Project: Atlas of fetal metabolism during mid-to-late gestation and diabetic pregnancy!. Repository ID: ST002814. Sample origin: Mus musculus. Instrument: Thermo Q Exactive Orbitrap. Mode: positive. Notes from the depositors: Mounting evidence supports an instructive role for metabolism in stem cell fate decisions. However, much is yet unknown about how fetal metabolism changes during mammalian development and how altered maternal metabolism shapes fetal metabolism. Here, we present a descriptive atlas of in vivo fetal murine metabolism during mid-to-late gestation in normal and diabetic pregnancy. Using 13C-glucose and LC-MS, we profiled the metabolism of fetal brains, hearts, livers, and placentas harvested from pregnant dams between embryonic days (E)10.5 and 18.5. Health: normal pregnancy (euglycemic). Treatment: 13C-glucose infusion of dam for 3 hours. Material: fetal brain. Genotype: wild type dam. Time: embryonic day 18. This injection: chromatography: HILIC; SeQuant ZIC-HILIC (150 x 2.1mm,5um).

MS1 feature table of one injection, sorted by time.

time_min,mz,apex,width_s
4.65,132.1408,9.2e4,38
4.65,413.1398,6.7e4,35
4.65,134.1082,5.5e4,38
4.65,174.1121,5.4e4,50
4.65,176.0653,3.5e4,25
4.65,100.1116,3.1e4,32
4.65,215.1634,1.9e4,130
4.65,455.1866,1.4e4,19
4.70,132.0616,2.1e5,29
4.70,204.1576,1.5e5,25
4.70,130.0496,1.3e5,47
4.70,204.0823,1.3e5,25
4.70,204.1616,1.2e5,32
4.70,186.1120,8.7e4,28
4.70,132.1057,8.6e4,47
4.70,132.1221,7.9e4,47
4.70,204.1383,6.5e4,32
4.70,122.0688,5.7e4,22
4.70,204.1488,4.7e4,19
4.70,204.1651,4.5e4,28
4.70,206.1646,3.9e4,22
4.70,206.1686,3.6e4,22
4.70,132.1236,3.0e4,34
4.70,191.1020,2.7e4,25
4.70,121.0568,2.5e4,19
4.70,282.0995,2.1e4,28
4.70,159.0759,1.9e4,91
4.70,120.0765,1.8e4,16
4.75,204.0925,1.9e5,38
4.75,132.1195,1.5e5,28
4.75,187.1072,1.5e5,38
4.75,132.0863,1.2e5,28
4.75,118.0798,1.1e5,34
4.75,320.1802,1.1e5,25
4.75,127.1228,8.5e4,18
4.75,145.0490,6.9e4,35
4.75,206.1369,6.9e4,32
4.75,118.0499,5.9e4,25
4.75,164.0912,5.9e4,41
4.75,227.0420,4.2e4,19
4.75,117.1386,3.0e4,22
4.75,368.1471,2.9e4,19
4.75,124.0967,2.6e4,136
4.75,366.2106,2.2e4,16
4.75,327.1649,2.1e4,22
4.75,135.0663,1.9e4,137
4.75,405.1977,1.5e4,25
4.80,204.0428,2.0e5,18
4.80,132.1425,1.7e5,41
4.80,118.0673,1.5e5,34
4.80,445.1630,1.2e5,60
4.80,202.1181,1.2e5,34
4.80,423.1813,8.7e4,206
4.80,209.0680,8.0e4,76
4.80,217.1173,7.3e4,37
4.80,150.0814,5.9e4,38
4.80,206.2058,5.8e4,22
4.80,204.1448,4.9e4,28
4.80,194.0217,4.9e4,19
4.80,321.2007,4.6e4,19
4.80,172.0598,4.5e4,34
4.80,405.1571,3.9e4,34
4.80,427.1063,3.9e4,12
4.80,336.1754,2.7e4,25
4.80,236.1121,2.6e4,34
4.80,392.1464,2.5e4,22
4.80,186.1231,2.5e4,129
4.80,217.0629,1.9e4,28
4.86,150.0508,2.1e5,19
4.86,150.1060,1.8e5,22
4.86,150.0528,1.7e5,22
4.86,151.0574,1.6e5,28
4.86,150.0079,1.2e5,31
4.86,400.1810,8.2e4,22
4.86,150.0484,7.6e4,22
4.86,388.1883,6.1e4,28
4.86,502.1556,6.0e4,19
4.86,172.0397,5.0e4,13
4.86,332.0952,2.7e4,19
4.86,288.1905,2.7e4,28
4.86,471.2042,2.6e4,25
4.86,74.0235,2.0e4,22
4.86,257.0731,2.0e4,22
4.86,480.1742,1.9e4,22
4.86,532.2661,1.8e4,16
4.86,251.0534,1.8e4,79
4.86,231.1426,1.8e4,57
4.86,198.1233,1.7e4,25
4.91,150.0516,1.8e5,28
4.91,307.0426,1.8e5,25
4.91,150.0641,1.6e5,31
4.91,150.0784,1.4e5,31
4.91,418.1373,1.3e5,22
4.91,235.1642,1.2e5,22
4.91,338.1364,8.5e4,19
4.91,151.0548,8.3e4,25
4.91,150.0325,6.9e4,25
4.91,118.0969,6.4e4,31
4.91,102.0551,6.0e4,34
4.91,184.0633,2.8e4,31
4.91,354.1310,2.4e4,19
4.91,169.1330,2.3e4,190
4.91,405.1081,2.1e4,16
4.96,150.0766,1.6e5,22
4.96,118.0945,9.2e4,25
4.96,118.0766,8.3e4,28
4.96,341.1342,7.2e4,19
4.96,227.0631,6.1e4,28
4.96,268.1028,6.0e4,34
4.96,150.0833,4.9e4,25
4.96,118.1092,4.6e4,16
4.96,227.1129,3.2e4,41
4.96,150.0442,2.4e4,28
4.96,155.0445,2.3e4,34
4.96,201.1954,2.3e4,22
4.96,166.0526,2.2e4,28
4.96,146.0266,1.8e4,50
4.96,330.2013,1.6e4,47
5.01,243.0521,1.8e5,22
5.01,150.0096,1.7e5,22
5.01,150.0371,1.7e5,25
5.01,118.1037,1.4e5,22
5.01,119.0159,1.3e5,22
5.01,118.0786,1.0e5,25
5.01,132.0808,8.5e4,63
5.01,176.1389,7.6e4,25
5.01,170.0595,7.5e4,25
5.01,205.0646,6.8e4,25
5.01,431.1669,4.8e4,12
5.01,393.1754,3.0e4,16
5.01,270.1442,2.8e4,66
5.01,212.1788,2.6e4,16
5.01,274.1749,2.5e4,111
5.01,170.9692,2.3e4,19
5.06,118.1215,1.3e5,12
5.06,136.0422,1.2e5,22
5.06,159.0912,1.1e5,31
5.06,212.1033,9.0e4,44
5.06,218.1128,7.7e4,50
5.06,375.2011,7.6e4,28
5.06,249.0600,6.4e4,22
5.06,201.0864,3.8e4,43
5.06,310.1748,3.5e4,47
5.06,354.1465,3.4e4,16
5.06,128.0704,2.1e4,47
5.06,160.0753,2.0e4,12
5.12,118.0741,1.6e5,16
5.12,144.0803,1.6e5,28
5.12,205.0814,1.3e5,28
5.12,146.0807,8.5e4,28
5.12,372.1497,7.1e4,38
5.12,191.0545,6.6e4,25
5.12,205.1736,5.8e4,19
5.12,111.0553,4.8e4,231
5.12,182.0477,3.5e4,22
5.12,406.1802,3.3e4,38
5.12,186.1483,2.5e4,69
5.12,188.0018,2.4e4,16
5.12,138.0110,2.3e4,25
5.12,212.1483,2.2e4,50
5.12,133.0790,2.1e4,53
5.12,371.0131,2.1e4,16
5.17,258.1074,1.4e5,22
5.17,205.0863,7.7e4,28
5.17,261.1433,7.0e4,31
5.17,308.1592,6.3e4,25
5.17,261.1798,5.0e4,19
5.17,138.0359,4.6e4,19
5.17,443.2270,4.2e4,25
5.17,232.1171,4.0e4,25
5.17,456.1022,3.7e4,31
5.17,295.1277,3.3e4,28
5.17,143.0722,2.8e4,19
5.17,129.0657,2.7e4,66
5.17,150.1119,2.0e4,50
5.17,208.0810,1.8e4,13
5.17,126.0658,1.7e4,19
5.22,423.0774,1.8e5,19
5.22,245.1598,1.6e5,28
5.22,332.1454,1.5e5,22
5.22,199.0629,8.5e4,25
5.22,147.0760,7.7e4,34
5.22,245.0152,6.7e4,25
5.22,445.0592,6.0e4,25
5.22,239.0072,5.6e4,25
5.22,327.0067,4.1e4,69
5.22,301.0101,3.5e4,25
5.22,483.1175,3.3e4,13
5.22,420.1956,2.9e4,47
5.22,257.1233,2.9e4,25
5.22,261.0836,2.6e4,19
5.22,227.0689,2.4e4,34
5.22,134.1344,2.2e4,22
5.22,168.1225,2.0e4,35
5.22,452.3198,1.9e4,41
5.22,538.0931,1.7e4,19
5.22,301.1493,1.6e4,25
5.22,141.0905,1.3e4,31
5.28,304.1143,2.1e5,19
5.28,218.0779,1.7e5,25
5.28,152.0468,1.1e5,318
5.28,401.0956,1.1e5,19
5.28,371.1564,4.4e4,22
5.28,279.0285,3.7e4,12
5.28,512.1716,3.2e4,19
5.28,426.1851,3.0e4,19
5.28,656.1460,2.7e4,19
5.28,266.1012,2.3e4,16
5.28,215.1018,2.2e4,35
5.28,98.0966,1.8e4,16
5.28,299.3043,1.8e4,37
5.28,178.0856,1.7e4,19
5.28,134.0754,1.6e4,19
5.33,444.1360,1.3e5,16
5.33,116.1070,8.6e4,28
5.33,448.1804,5.0e4,25
5.33,212.1362,4.4e4,41
5.33,197.0578,4.2e4,28
5.33,348.1403,4.1e4,16
5.33,212.0776,3.5e4,47
5.33,138.0375,3.2e4,22
5.33,244.1170,3.1e4,44
5.33,325.1592,2.9e4,22
5.33,278.1334,2.3e4,19
5.33,161.0439,2.2e4,19
5.33,119.0701,2.2e4,12
5.33,196.0162,2.1e4,25
5.33,437.0410,1.9e4,15
5.33,224.1273,1.7e4,38
5.33,104.0590,1.5e4,28
5.38,224.1120,2.0e5,28
5.38,222.0963,1.9e5,35
5.38,217.1538,1.4e5,22
5.38,188.1275,7.6e4,35
5.38,158.0443,6.9e4,25
5.38,260.0689,6.2e4,22
5.38,359.1830,5.9e4,22
5.38,203.1019,4.3e4,63
5.38,197.0527,3.8e4,22
5.38,429.2436,2.4e4,28
5.38,466.1175,2.1e4,12
5.38,238.1275,2.1e4,25
5.38,100.1122,1.9e4,38
5.38,332.1838,1.9e4,63
5.38,104.0989,1.7e4,35
5.38,213.1589,1.5e4,47
5.43,212.1307,9.5e4,34
5.43,212.1111,8.3e4,28
5.43,292.1490,4.5e4,66
5.43,238.0736,4.0e4,25
5.43,182.1018,2.5e4,22
5.43,245.0890,2.2e4,22
5.43,171.1373,1.9e4,50
5.43,307.0944,1.8e4,16
5.48,330.1298,1.7e5,19
5.48,118.0519,1.6e5,9
5.48,212.1273,1.1e5,41
5.48,217.0674,8.4e4,28
5.48,312.1639,3.4e4,16
5.48,196.0961,3.3e4,25
5.48,398.1649,3.2e4,16
5.48,216.0971,2.8e4,22
5.48,152.0371,2.1e4,16
5.48,230.1127,2.0e4,22
5.48,104.0422,1.7e4,22
5.48,278.1223,1.3e4,12
5.53,266.0736,1.5e5,28
5.53,212.0836,1.4e5,53
5.53,204.0860,1.4e5,38
5.53,212.0859,1.3e5,41
5.53,356.2163,1.2e5,25
5.53,378.1313,7.8e4,28
5.53,131.0830,7.4e4,9
5.53,304.1489,6.4e4,25
5.53,155.0098,5.2e4,25
5.53,339.1746,5.1e4,25
5.53,177.0863,5.0e4,25
5.53,334.1745,4.2e4,19
5.53,288.2016,3.8e4,37
5.53,164.0733,3.8e4,31
5.53,266.1227,3.2e4,28
5.53,435.2069,2.8e4,19
5.53,272.0882,2.5e4,16
5.53,81.0451,2.5e4,212
5.53,353.1902,2.5e4,28
5.53,172.0363,2.3e4,25
5.53,252.0858,2.3e4,19
5.53,400.1130,2.0e4,22
5.53,174.9972,1.7e4,31
5.58,373.1701,2.0e5,16
5.58,436.1907,1.6e5,16
5.58,130.0810,1.3e5,16
5.58,130.0691,1.3e5,28
5.58,212.0590,1.0e5,25
5.58,300.1905,1.0e5,22
5.58,194.1016,1.0e5,35
5.58,244.1099,7.7e4,22
5.58,478.1448,7.1e4,29
5.58,118.0686,7.0e4,22
5.58,351.1746,6.9e4,19
5.58,245.0758,6.9e4,22
5.58,118.0532,6.5e4,25
5.58,341.0940,6.0e4,25
5.58,130.0775,5.8e4,16
5.58,212.0740,5.6e4,32
5.58,130.0655,5.3e4,19
5.58,130.1070,4.7e4,16
5.58,130.0967,4.5e4,13
5.58,212.1170,4.4e4,28
5.58,352.1693,4.1e4,16
5.58,186.0755,2.8e4,38
5.58,384.1779,2.6e4,25
5.58,500.2942,2.4e4,22
5.58,247.1279,2.4e4,32
5.58,198.1230,2.1e4,41
5.58,200.1208,2.0e4,19
5.58,284.0880,1.7e4,16
5.58,176.9917,1.7e4,13
5.64,448.1907,2.0e5,16
5.64,152.0562,1.4e5,35
5.64,368.2163,8.6e4,22
5.64,212.0110,7.4e4,50
5.64,244.0786,7.1e4,50
5.64,364.1697,6.4e4,16
5.64,259.1641,5.4e4,16
5.64,176.1275,3.7e4,41
5.64,283.0314,3.0e4,25
5.64,482.1525,2.2e4,19
5.64,323.1617,2.0e4,13
5.64,252.1179,1.9e4,16
5.64,135.0662,1.8e4,41
5.64,168.0650,1.5e4,16
5.64,357.2007,1.4e4,13
5.69,130.1251,1.3e5,19
5.69,130.1034,1.0e5,13
5.69,130.0707,9.4e4,25
5.69,120.0833,8.9e4,10
5.69,117.0672,8.5e4,13
5.69,244.1279,5.8e4,28
5.69,152.0675,5.6e4,25
5.69,786.1605,4.7e4,19
5.69,235.0914,4.3e4,22
5.69,281.1344,3.8e4,28
5.69,171.0891,3.7e4,25
5.69,216.1223,3.5e4,44
5.69,477.1602,3.2e4,31
5.69,174.0496,3.1e4,16
5.69,167.0908,2.7e4,19
5.69,145.0966,2.5e4,41
5.69,413.1758,2.4e4,16
5.69,410.2239,1.6e4,13
5.69,143.1062,1.3e4,38
5.75,257.0731,9.4e4,28
5.75,133.0965,3.4e4,10
5.75,112.0756,2.4e4,22
5.75,192.1223,2.3e4,28
5.75,184.0725,1.3e4,31
5.80,245.1484,1.5e5,25
5.80,434.1749,7.8e4,19
5.80,381.1783,7.0e4,25
5.80,359.1542,5.2e4,19
5.80,215.1382,4.7e4,60
5.80,273.0470,3.6e4,28
5.80,267.1188,3.3e4,12
5.80,316.1141,2.2e4,19
5.85,337.1587,5.6e4,19
5.85,350.1537,3.5e4,19
5.85,174.0383,2.7e4,25
5.90,160.0962,1.5e5,47
5.90,119.0486,1.3e5,12
5.90,157.0966,9.5e4,47
5.90,211.1043,6.6e4,22
5.90,160.0338,6.3e4,25
5.90,330.1672,5.6e4,50
5.90,253.1148,5.4e4,22
5.90,224.0577,3.6e4,22
5.90,272.0787,3.1e4,34
5.90,74.0969,2.1e4,206
5.95,354.2007,1.3e5,34
5.95,234.1428,1.1e5,22
5.95,182.0723,8.5e4,25
5.95,212.0121,8.2e4,72
5.95,498.2781,5.7e4,38
5.95,155.0421,4.8e4,25
5.95,154.0259,4.3e4,25
5.95,217.1173,4.2e4,34
5.95,243.1077,3.2e4,22
5.95,330.1563,2.5e4,28
5.95,437.1304,2.0e4,22
6.01,147.0434,1.9e5,22
6.01,123.0438,1.5e5,22
6.01,204.0623,1.5e5,22
6.01,286.1747,1.3e5,34
6.01,309.1462,1.1e5,31
6.01,219.1329,1.1e5,28
6.01,254.1223,8.6e4,25
6.01,123.0402,6.1e4,135
6.01,220.0361,6.0e4,25
6.01,174.1482,5.9e4,28
6.01,90.0916,4.6e4,34
